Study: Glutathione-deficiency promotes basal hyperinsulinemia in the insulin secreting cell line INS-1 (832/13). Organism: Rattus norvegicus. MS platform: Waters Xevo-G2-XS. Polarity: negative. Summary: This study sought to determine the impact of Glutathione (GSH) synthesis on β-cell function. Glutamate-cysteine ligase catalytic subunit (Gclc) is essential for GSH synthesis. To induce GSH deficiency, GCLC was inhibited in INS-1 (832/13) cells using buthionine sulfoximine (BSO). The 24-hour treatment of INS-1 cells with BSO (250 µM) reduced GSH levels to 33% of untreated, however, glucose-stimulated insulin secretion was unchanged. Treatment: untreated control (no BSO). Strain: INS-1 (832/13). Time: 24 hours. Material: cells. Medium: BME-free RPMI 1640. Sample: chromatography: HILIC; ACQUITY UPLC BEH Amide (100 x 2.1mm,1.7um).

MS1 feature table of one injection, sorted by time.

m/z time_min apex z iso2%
555.180 6.18 8.8e3 - -
615.188 6.18 5.4e3 - -
517.143 6.18 2.1e4 1 -
1180.973 6.18 9.1e3 - -
556.166 6.18 8.8e3 - -
786.977 6.19 6.0e3 3 -
214.315 6.19 6.5e4 - -
418.102 6.19 2.4e4 1 8
296.051 6.20 2.5e4 - -
140.011 6.20 2.3e4 - -
903.172 6.20 1.8e4 1 25
508.144 6.20 1.0e4 1 -
557.173 6.20 5.8e3 - -
78.957 6.20 4.6e4 - -
1162.204 6.20 3.9e4 1 9
152.994 6.20 3.0e4 - -
903.166 6.20 2.2e4 1 20
495.158 6.20 1.7e4 - -
442.168 6.20 1.2e4 1 -
941.138 6.20 5.3e3 1 -
451.300 6.21 1.4e4 - -
1140.213 6.21 5.6e3 - -
467.060 6.21 5.5e3 1 -
431.584 6.22 7.9e3 2 -
621.220 6.22 6.7e3 - -
406.151 6.22 5.1e3 - -
909.379 6.22 3.5e4 1 15
474.128 6.22 1.9e4 1 -
719.258 6.22 5.5e3 1 -
299.025 6.23 2.9e4 1 -
507.103 6.23 2.4e4 1 7
427.109 6.23 1.2e4 1 -
484.142 6.23 9.9e3 1 -
511.214 6.23 2.9e4 1 -
454.184 6.23 1.6e4 2 -
931.363 6.23 1.0e4 1 20
382.100 6.23 7.9e3 1 -
150.023 6.23 5.1e3 - -
274.177 6.24 4.8e4 1 -
172.957 6.24 1.6e4 - -
391.099 6.24 6.6e3 1 -
196.994 6.24 6.1e3 - -
150.021 6.24 5.3e3 - -
359.154 6.24 9.2e3 - -
320.093 6.24 6.7e3 - -
240.130 6.24 6.6e3 - -
255.232 6.24 6.1e3 - -
376.102 6.25 4.3e4 1 -
121.031 6.25 1.4e4 - -
473.115 6.25 9.0e3 - -
436.231 6.25 8.9e3 - -
256.060 6.25 7.6e3 - -
117.017 6.26 4.3e4 - -
473.110 6.26 8.7e3 - -
495.142 6.26 7.9e3 - -
318.078 6.26 6.7e3 - -
321.055 6.26 6.7e3 - -
496.157 6.26 5.8e3 - -
236.076 6.27 2.3e4 - -
116.034 6.27 1.7e4 - -
346.162 6.29 1.2e4 1 -
628.334 6.29 8.3e3 - -
567.200 6.29 6.1e4 - -
566.193 6.29 1.7e4 - -
94.979 6.29 9.0e3 - -
470.190 6.29 5.9e3 - -
188.055 6.30 4.4e4 1 -
589.232 6.30 2.7e4 - -
508.219 6.30 9.5e3 1 -
520.217 6.30 9.4e3 - -
441.166 6.30 8.6e3 - -
588.230 6.30 6.1e3 - -
507.214 6.30 6.1e3 - -
440.161 6.30 5.9e3 - -
519.218 6.30 5.6e3 - -
302.061 6.30 5.5e3 - -
590.241 6.30 7.7e4 - -
498.214 6.30 4.5e4 - -
589.237 6.30 2.6e4 - -
571.239 6.30 1.8e4 1 9
497.210 6.30 1.1e4 - -
570.233 6.30 1.1e4 - -
380.059 6.30 1.1e4 - -
313.113 6.30 7.7e3 - -
519.211 6.30 5.4e3 - -
415.142 6.31 6.5e4 - -
399.154 6.31 5.7e4 - -
388.122 6.31 3.9e4 - -
411.163 6.31 3.4e4 - -
398.150 6.31 3.1e4 - -
457.156 6.31 2.9e4 - -
127.051 6.31 2.1e4 - -
391.123 6.31 2.0e4 - -
385.133 6.31 2.0e4 - -
351.143 6.31 1.7e4 - -
414.139 6.31 1.3e4 - -
390.120 6.31 1.3e4 - -
387.120 6.31 1.1e4 - -
458.190 6.31 9.7e3 - -
397.146 6.31 9.2e3 - -
